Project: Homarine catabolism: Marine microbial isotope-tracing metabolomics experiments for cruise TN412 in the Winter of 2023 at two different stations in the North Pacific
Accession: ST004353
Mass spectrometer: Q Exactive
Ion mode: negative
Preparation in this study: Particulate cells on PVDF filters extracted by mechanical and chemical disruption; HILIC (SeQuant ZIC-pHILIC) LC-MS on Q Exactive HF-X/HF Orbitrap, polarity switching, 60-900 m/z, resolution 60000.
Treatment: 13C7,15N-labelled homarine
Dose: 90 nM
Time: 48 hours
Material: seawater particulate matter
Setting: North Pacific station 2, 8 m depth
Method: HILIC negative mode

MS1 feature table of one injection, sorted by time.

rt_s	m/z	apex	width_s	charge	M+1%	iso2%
529	409.867	4.9e4	27	-	-	-
529	78.966	4.7e4	38	-	-	-
529	180.052	4.6e4	13	-	-	-
529	96.984	4.4e4	34	-	-	-
530	123.067	4.9e4	18	-	-	-
531	345.888	3.9e4	18	-	-	-
532	96.987	4.1e4	13	-	-	-
533	213.089	5.1e4	14	-	-	-
535	61.001	1.8e5	6	-	-	-
536	154.947	7.1e4	40	-	-	-
536	61.027	7.0e4	25	-	-	-
537	160.097	4.7e4	8	-	-	-
538	312.902	9.9e4	48	-	-	-
539	180.958	3.0e5	26	-	-	-
539	135.067	2.4e5	7	-	-	-
539	246.930	1.8e5	47	-	-	-
539	96.959	1.1e5	9	-	-	-
539	222.915	1.1e5	8	-	-	-
539	178.062	9.0e4	7	-	-	-
539	262.907	5.9e4	5	-	-	-
539	242.104	5.0e4	11	-	-	-
539	182.955	4.9e4	8	-	-	-
539	239.923	4.5e4	20	-	-	-
539	146.081	5.6e4	9	-	-	-
539	151.051	4.9e4	8	-	-	-
539	283.907	4.7e4	42	-	-	-
539	123.067	4.6e4	9	-	-	-
539	151.039	4.2e4	72	-	-	-
540	147.030	4.6e4	24	-	-	-
540	132.019	4.5e4	42	-	-	-
540	141.966	4.3e4	8	-	-	-
540	205.073	4.1e4	27	-	-	-
541	109.051	6.3e4	22	-	-	-
541	389.871	6.1e4	32	-	-	-
541	184.968	5.9e4	20	-	-	-
541	96.987	5.1e4	5	-	-	-
541	116.034	4.5e4	64	-	-	-
541	119.035	4.1e4	7	-	-	-
541	176.046	4.1e4	7	-	-	-
542	150.041	9.5e4	10	-	-	-
544	117.091	6.6e4	54	-	-	-
544	143.035	5.8e4	20	-	-	-
544	345.888	5.1e4	18	-	-	-
544	95.975	5.1e4	33	-	-	-
544	61.004	3.9e4	8	-	-	-
545	172.957	1.4e5	54	-	-	-
546	102.055	1.5e5	46	-	-	-
546	336.889	5.6e4	46	-	-	-
546	378.874	5.5e4	6	-	-	-
546	176.057	4.9e4	22	-	-	-
548	356.885	4.4e4	14	-	-	-
549	147.056	4.1e4	21	-	-	-
550	61.017	2.9e5	5	-	-	-
550	61.027	8.1e4	9	-	-	-
551	116.071	9.0e4	13	-	-	-
551	169.051	6.0e4	18	-	-	-
551	137.046	5.8e4	26	-	-	-
551	211.074	5.4e4	32	-	-	-
551	76.987	2.9e5	6	-	-	-
551	121.040	1.8e5	14	-	-	-
551	193.073	5.7e4	33	-	-	-
551	255.100	5.5e4	22	-	-	-
551	97.003	5.0e4	7	-	-	-
551	154.061	5.0e4	29	-	-	-
551	172.070	4.9e4	28	-	-	-
551	149.083	4.1e4	26	-	-	-
551	137.054	4.0e4	17	-	-	-
551	122.054	3.9e4	6	-	-	-
553	200.057	6.3e4	30	-	-	-
553	101.023	5.7e4	73	-	-	-
553	116.034	3.9e4	7	-	-	-
553	213.089	8.1e4	14	-	-	-
553	155.036	5.7e4	19	-	-	-
553	159.030	5.4e4	15	-	-	-
553	239.105	5.1e4	15	-	-	-
553	222.915	4.6e4	9	-	-	-
553	172.051	4.4e4	8	-	-	-
553	199.062	4.4e4	21	-	-	-
553	129.030	3.9e4	12	-	-	-
554	121.059	5.7e4	33	-	-	-
554	259.920	5.0e4	13	-	-	-
554	211.912	4.5e4	12	-	-	-
554	78.966	4.2e4	8	-	-	-
555	253.093	1.4e5	10	-	-	-
556	61.002	1.8e5	6	-	-	-
556	242.105	5.8e4	8	-	-	-
556	115.039	4.9e4	32	-	-	-
556	378.874	4.6e4	6	-	-	-
557	142.962	4.9e4	54	-	-	-
558	121.029	8.3e4	12	-	-	-
559	165.894	8.0e4	7	-	-	-
559	171.138	4.1e4	13	-	-	-
559	93.028	4.0e4	23	-	-	-
560	163.896	8.6e4	7	-	-	-
560	112.998	3.9e4	11	-	-	-
561	61.027	7.2e4	5	-	-	-
561	146.054	6.3e4	29	-	-	-
561	151.051	6.2e4	6	-	-	-
562	61.998	1.1e5	15	-	-	-
562	99.055	6.9e4	12	-	-	-
